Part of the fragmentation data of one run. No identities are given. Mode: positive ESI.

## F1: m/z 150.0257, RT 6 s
strong (>30%): 150.023 150.029
medium (5-30%): 122.032
weak (<5%): 65.068 94.035 94.048 120.080 134.017

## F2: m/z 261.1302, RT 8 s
strong (>30%): 261.127 261.131
medium (5-30%): 105.070 127.070 131.068 131.087 135.120 143.037 156.933 156.953 172.942 177.071 178.052 197.184 200.965

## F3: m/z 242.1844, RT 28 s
strong (>30%): 200.963 242.184 242.188
medium (5-30%): 98.107

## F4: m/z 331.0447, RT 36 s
strong (>30%): 331.044 331.049
medium (5-30%): 174.988 207.043 225.061 251.030 252.992 252.997 269.040 287.044 287.051 287.058 287.063

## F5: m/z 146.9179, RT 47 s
strong (>30%): 146.914 146.917 146.921
medium (5-30%): 87.904 102.927
weak (<5%): 89.048 118.938 128.065

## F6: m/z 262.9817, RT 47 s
strong (>30%): 104.990 262.984
medium (5-30%): 104.986 104.993 180.978

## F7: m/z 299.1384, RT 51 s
strong (>30%): 299.135 299.140
weak (<5%): 101.107

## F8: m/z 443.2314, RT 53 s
strong (>30%): 443.231
medium (5-30%): 88.112 89.058 102.124 320.219 339.002 354.960 360.943 381.885 382.919

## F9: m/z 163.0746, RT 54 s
strong (>30%): 163.076
medium (5-30%): 89.059 105.031 105.034 107.069 118.938
weak (<5%): 58.982 77.040 101.102 102.972

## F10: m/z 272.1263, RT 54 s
strong (>30%): 272.126
medium (5-30%): 201.051 214.152 230.137
weak (<5%): 57.078 59.063 153.076 155.084 159.141

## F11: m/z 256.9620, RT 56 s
strong (>30%): 256.959 256.965
medium (5-30%): 98.978 173.128 196.916

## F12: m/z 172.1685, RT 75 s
strong (>30%): 172.168 172.172
medium (5-30%): 155.101
weak (<5%): 57.034 57.075 57.953 81.071 81.999 88.074 90.069 90.077 95.089 98.971

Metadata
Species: Homo sapiens
Preparation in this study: Plasma lipid extraction; UPLC (ACQUITY H-Class) coupled to TripleTOF 5600 mass spectrometer.
Study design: Plasma lipidomics of women with cervical intraepithelial neoplasia grades 1 and 2/3, cervical cancer, and healthy controls. The study asks how plasma lipids change along progression from normal to precancer to cancer.
Run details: clinical group: cervical cancer; material: plasma
Project: Comparable plasma lipid changes in patients with high-grade cervical intraepithelial neoplasia and patients with cervical cancer
Repository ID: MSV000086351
